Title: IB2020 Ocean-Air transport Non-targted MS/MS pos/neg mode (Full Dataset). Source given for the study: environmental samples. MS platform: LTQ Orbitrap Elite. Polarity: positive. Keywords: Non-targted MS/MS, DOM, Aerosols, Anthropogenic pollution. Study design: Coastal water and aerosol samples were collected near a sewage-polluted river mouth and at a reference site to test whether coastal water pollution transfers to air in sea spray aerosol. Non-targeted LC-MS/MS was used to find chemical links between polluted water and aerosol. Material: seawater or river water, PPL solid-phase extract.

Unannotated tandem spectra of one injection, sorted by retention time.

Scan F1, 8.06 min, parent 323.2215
Ion m/z,Intensity
323.2224,51
305.2106,8
291.1596,5
249.1838,25
245.1528,5
231.1735,100
213.1630,58
203.1788,23
203.1429,5
189.1629,10
189.1262,4
187.1475,5
185.1320,4
171.1163,10
157.1008,6
149.1318,5
149.0954,5
147.1162,30
145.1007,10
135.1163,20
133.1006,54
131.0850,9
121.1006,25
119.0849,16
107.0849,7
99.0799,5
95.0851,4
93.0693,4

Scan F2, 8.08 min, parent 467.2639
Ion m/z,Intensity
449.2283,40
431.2336,37
423.2091,37
305.2109,98
300.9705,56
213.1623,37
185.1307,36
184.0719,54
171.1154,58
157.1004,41
147.1155,61
145.1003,62
135.1158,61
133.1009,95
131.0845,56
127.0381,39
121.1006,68
119.0851,62
107.0846,45
105.0693,69
101.0588,53
97.0277,72
95.0847,59
93.0692,57
91.0538,100
91.0384,86
85.0276,62
79.0536,38

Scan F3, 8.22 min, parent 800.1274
Ion m/z,Intensity
672.2124,2
636.2354,7
544.3030,4
510.3399,24
509.3277,6
508.3243,100
492.3292,6
491.3220,2
490.3140,18
438.2831,8
290.1592,2
236.1482,3
184.0728,4

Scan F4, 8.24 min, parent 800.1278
Ion m/z,Intensity
672.2143,4
638.2400,2
636.2361,5
544.3004,5
510.3406,30
508.3245,100
506.3077,2
492.3319,6
490.3145,20
438.2836,7
412.2655,2
290.1591,4
236.1487,4
184.0726,29
104.1063,7

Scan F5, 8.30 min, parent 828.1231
Ion m/z,Intensity
664.2312,5
572.2961,5
538.3350,36
536.3193,100
466.2773,13
412.2308,2
386.2155,5
373.2072,3
346.1845,7
333.1783,3
184.0725,8

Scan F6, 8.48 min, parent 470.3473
Ion m/z,Intensity
470.3460,100
452.3305,1
390.1865,2
374.1910,1
280.1165,2
236.1493,4
224.0884,1
194.0782,3
186.0772,19
185.0763,23
184.0727,51
151.1107,1
145.1218,2
144.1014,1
121.1007,1
108.0416,2
87.0798,2
86.0956,1

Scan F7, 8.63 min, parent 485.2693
Ion m/z,Intensity
477.5403,6
466.6562,8
329.1270,6
326.8226,6
285.2413,100
199.0594,6
139.0150,29

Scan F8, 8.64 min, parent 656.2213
Ion m/z,Intensity
528.3843,5
528.3029,5
494.3453,28
492.3294,100
490.3138,9
438.2826,3
398.2512,7
290.1613,2
236.1488,5
184.0725,40

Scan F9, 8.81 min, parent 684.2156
Ion m/z,Intensity
684.2114,3
556.3000,5
523.3427,5
522.3400,31
521.3278,16
520.3244,100
426.2469,4
386.2157,5
346.1848,5
333.1776,3
184.0724,2
132.1014,3

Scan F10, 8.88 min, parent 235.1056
Ion m/z,Intensity
235.1054,100
152.0417,3
151.0385,52
111.0531,20

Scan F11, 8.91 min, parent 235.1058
Ion m/z,Intensity
235.1051,100
151.0383,46
111.0530,17

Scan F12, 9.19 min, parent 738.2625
Ion m/z,Intensity
735.2374,4
576.3857,42
574.3716,100
480.2991,7
432.7963,4
400.2287,7
237.0766,4
192.1231,7
187.7996,4
183.9655,4
158.8563,4
132.1019,9
97.9168,4

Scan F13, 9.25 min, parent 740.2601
Ion m/z,Intensity
732.1166,3
703.5687,3
621.6968,3
612.3384,7
611.3530,3
578.3885,8
577.3907,13
576.3834,59
575.3741,56
574.3714,100
480.2857,7
477.0266,4
464.2309,5
450.4962,3
440.2623,5
400.2299,8
394.8016,3
335.6502,5
332.3130,5
320.1689,4
317.2567,3
237.9745,3
192.1205,5
191.8538,3
185.0214,3
147.9009,4
132.1018,7
69.8898,3

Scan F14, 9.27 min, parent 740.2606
Ion m/z,Intensity
740.2603,3
612.3446,5
578.3939,7
577.3873,4
576.3820,55
575.3751,15
574.3711,100
480.2946,5
440.2632,7
400.2296,6
360.2009,3
320.1695,2
190.1071,3
132.1017,3
59.0731,2

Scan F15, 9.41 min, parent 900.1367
Ion m/z,Intensity
738.2591,7
736.2435,10
700.2711,3
610.3486,7
608.3326,8
576.3879,9
575.3744,13
574.4843,3
574.3714,82
573.3602,18
572.3557,100
520.3234,3
494.3099,7
480.2926,2
478.2771,2
466.2780,2
440.2628,4
426.2466,2
400.2317,10
387.2216,2
360.1998,5
320.1694,7
264.1426,3
248.1476,3
192.1218,2
190.1066,7
184.0726,6
132.1014,9

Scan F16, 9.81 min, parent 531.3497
Ion m/z,Intensity
531.3477,100
530.4428,4
530.3289,1

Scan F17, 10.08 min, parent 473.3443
Ion m/z,Intensity
473.3391,100
135.0793,1
133.1005,1
109.1003,1
95.0847,1

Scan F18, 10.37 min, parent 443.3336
Ion m/z,Intensity
443.3407,100
443.2932,35

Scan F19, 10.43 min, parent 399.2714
Ion m/z,Intensity
399.3109,100
399.2654,69

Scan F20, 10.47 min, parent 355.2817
Ion m/z,Intensity
355.2802,100
355.2443,15

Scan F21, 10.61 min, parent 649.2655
Ion m/z,Intensity
649.2625,100
619.2390,2
618.2465,7
617.2276,2
586.2163,5
585.2127,4
576.2291,23
575.2263,95
573.2469,8
571.2320,3
560.2349,6
559.2311,22
558.2206,6
557.2144,10
541.2130,3
531.2346,5
530.2291,7
529.2142,2
498.2034,3
372.0361,2

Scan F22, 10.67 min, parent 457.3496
Ion m/z,Intensity
457.3484,100
457.1993,12

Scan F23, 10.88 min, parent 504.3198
Ion m/z,Intensity
504.3157,100
489.2257,16
489.0559,9
477.0833,9
456.5122,11
394.7177,10
363.3496,14
324.8083,10
313.2731,17
300.0598,13
280.3290,11
280.2973,25
261.9401,9
252.2679,10
133.1008,9
133.0857,16
89.0593,17
83.0264,10
76.8745,9
73.0283,12
64.0603,9

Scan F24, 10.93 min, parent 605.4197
Ion m/z,Intensity
605.4166,7
574.2502,9
573.2471,22
547.2596,4
546.2554,44
545.2524,100
513.2264,2
460.2212,2
459.2159,5

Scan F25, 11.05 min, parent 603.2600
Ion m/z,Intensity
603.2574,100
575.2634,1
572.2318,1
571.2321,1
545.2480,1
544.2412,9
543.2366,16
530.2253,1
485.2310,1

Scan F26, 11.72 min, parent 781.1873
Ion m/z,Intensity
781.1830,100
745.0607,4
721.5969,4
695.7366,6
566.9447,6
560.4420,4
510.1100,4
475.1661,4
461.9626,4
458.4231,4
456.5181,4
435.6719,4
354.1644,4
201.2334,4
175.8675,3
132.0702,4
113.9874,3
68.9878,4
66.0162,4
61.0776,4
60.9563,3

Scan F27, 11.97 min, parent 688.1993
Ion m/z,Intensity
433.0836,8
431.0852,8
363.0232,43
362.0252,42
361.0251,100
360.0278,33
359.0662,12
359.0286,31
358.0669,11
357.0668,28
356.0694,11
355.0690,8
301.0583,18
300.0609,8
299.0604,10
287.0081,8
241.0912,27
240.0951,15
239.0943,29
227.0409,15
226.0429,9
225.0421,17
169.0514,12
168.0545,9
167.0549,26
114.0728,12
93.0535,7
91.0568,40

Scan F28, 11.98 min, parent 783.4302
Ion m/z,Intensity
783.4261,42
556.2222,33
555.2188,100
329.0268,5
288.9956,2
273.1791,8
270.9849,12

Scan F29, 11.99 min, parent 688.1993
Ion m/z,Intensity
431.0851,10
363.0232,45
362.0257,46
361.0252,100
360.0279,36
359.0658,15
359.0275,32
358.0668,12
357.0671,32
356.0700,11
355.0681,8
301.0585,19
300.0609,8
299.0607,10
287.0075,8
241.0914,26
240.0951,18
239.0943,30
227.0406,15
226.0427,9
225.0427,17
169.0514,13
168.0548,9
167.0549,26
149.0444,9
114.0728,14
93.0537,8
91.0569,38

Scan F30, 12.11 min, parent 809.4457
Ion m/z,Intensity
809.4406,68
582.2375,4
581.2341,55
556.2208,5
555.2181,100
329.0256,7
299.1945,8
288.9950,5
273.1786,7
270.9848,17

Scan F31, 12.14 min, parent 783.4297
Ion m/z,Intensity
783.4264,46
557.2184,3
556.2219,27
555.2189,100
329.0262,4
288.9958,2
273.1792,9
270.9849,12

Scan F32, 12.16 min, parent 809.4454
Ion m/z,Intensity
809.4413,92
582.2356,8
581.2341,62
556.2207,14
555.2185,100
329.0262,8
299.1941,11
288.9942,3
273.1785,7
270.9852,16

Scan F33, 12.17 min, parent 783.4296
Ion m/z,Intensity
783.4261,33
556.2218,23
555.2188,100
453.2826,2
329.0264,7
288.9957,2
273.1793,11
270.9849,12

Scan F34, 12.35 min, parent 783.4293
Ion m/z,Intensity
783.4258,49
556.2214,18
555.2183,100
329.0259,5
288.9951,3
273.1790,9
270.9846,10

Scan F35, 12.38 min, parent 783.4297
Ion m/z,Intensity
783.4261,49
556.2226,14
555.2185,100
329.0269,5
288.9973,2
273.1793,9
270.9848,10

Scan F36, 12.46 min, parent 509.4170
Ion m/z,Intensity
472.8747,19
468.5674,18
391.1662,17
276.7988,15
227.1996,100
167.8728,17
154.9917,25
149.9893,16
140.8313,17
85.0789,16
66.9878,16

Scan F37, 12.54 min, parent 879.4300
Ion m/z,Intensity
879.4258,35
604.2121,2
603.2180,100
577.2038,5
355.2216,3
329.0260,14
321.1787,21
288.9947,4
283.2613,3
270.9848,18

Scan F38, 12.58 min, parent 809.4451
Ion m/z,Intensity
809.4403,81
582.2363,8
581.2334,90
556.2241,7
555.2180,100
453.2803,2
329.0264,12
299.1943,13
288.9966,5
273.1786,9
270.9845,24

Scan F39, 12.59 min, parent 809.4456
Ion m/z,Intensity
809.4417,89
582.2346,8
581.2344,78
556.2216,10
555.2186,100
329.0259,8
299.1954,11
288.9934,3
273.1793,9
270.9847,19

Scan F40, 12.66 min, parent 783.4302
Ion m/z,Intensity
555.2183,100
522.4558,2
453.2805,2
329.0269,3
312.2613,3
307.2252,2
286.2448,5
285.2421,6
273.1790,7
270.9844,10

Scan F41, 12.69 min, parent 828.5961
Ion m/z,Intensity
828.5916,100
666.5422,1
657.1649,1
541.0343,1
537.0186,1
522.2976,2
494.3076,6
470.3548,2
457.9240,1
400.3169,16
226.8408,1
203.8008,1
152.0215,1
92.9550,1
78.9336,1
74.9375,1
60.9210,1
58.9955,1
53.0031,1

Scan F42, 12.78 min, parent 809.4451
Ion m/z,Intensity
809.4388,90
583.2381,3
582.2284,4
581.2333,89
556.2111,3
555.2178,100
453.2754,2
329.0255,11
299.1946,12
288.9952,4
273.1784,11
270.9847,22

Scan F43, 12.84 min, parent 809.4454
Ion m/z,Intensity
809.4409,84
736.7100,2
683.9199,3
583.4191,4
583.2473,2
581.2337,79
555.2186,100
504.8651,2
479.2961,3
329.0257,11
313.2760,2
299.1940,12
288.9973,6
286.7386,2
273.1791,10
270.9846,19
230.9944,2
202.9951,2
202.1172,2

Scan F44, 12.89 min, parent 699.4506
Ion m/z,Intensity
699.5996,3
699.4480,100
698.9883,2
698.4822,2

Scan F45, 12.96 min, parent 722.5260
Ion m/z,Intensity
677.4660,3
607.3878,25
537.3099,100
467.2322,23
397.1537,3

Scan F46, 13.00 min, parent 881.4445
Ion m/z,Intensity
881.4402,63
606.2361,23
605.2328,75
604.2209,29
603.2173,100
501.2806,3
330.0297,2
329.0258,19
324.1967,4
323.1938,17
321.1781,15
288.9948,6
271.9878,2
270.9843,29

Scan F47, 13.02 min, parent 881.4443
Ion m/z,Intensity
881.4399,51
606.2365,23
605.2327,70
604.2211,29
603.2176,100
501.2788,3
329.0259,21
324.1973,3
323.1939,19
322.1827,3
321.1783,17
288.9945,5
270.9844,32

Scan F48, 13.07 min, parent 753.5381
Ion m/z,Intensity
753.5345,100
729.7304,2
594.7919,2
591.7602,2
559.7307,2
525.3275,19
524.3223,15
523.3195,6
499.3130,4
497.2986,5
496.2945,3
471.2802,39
470.2786,45
469.2740,17
372.2809,2
352.7005,3
316.1762,2
287.2478,2
286.2456,5
285.2430,5
281.3357,2
268.1303,3
197.2272,2
124.8703,2
99.9016,2
92.0479,2
78.9181,2
74.9082,2

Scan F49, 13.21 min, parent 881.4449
Ion m/z,Intensity
881.4413,70
729.2551,2
606.2318,4
605.2333,75
604.2119,6
603.2175,100
579.2156,4
552.3390,3
503.2843,2
329.0265,20
323.1936,18
321.1776,17
288.9946,5
270.9846,29
230.9928,3
103.9735,2

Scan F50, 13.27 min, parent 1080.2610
Ion m/z,Intensity
1080.2539,100
1050.9991,6
984.0916,5
699.5182,5
619.9798,6
536.3854,8
440.4474,6
418.1817,8
415.4489,5
409.3857,6
346.1569,5
306.1964,5
225.9299,5
143.0322,5
123.9078,5
120.0766,6
119.9906,5
82.0100,5

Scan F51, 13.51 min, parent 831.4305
Ion m/z,Intensity
831.4263,51
604.2245,4
603.2186,49
556.2213,10
555.2184,100
329.0260,11
321.1788,12
288.9959,3
273.1797,6
270.9849,19
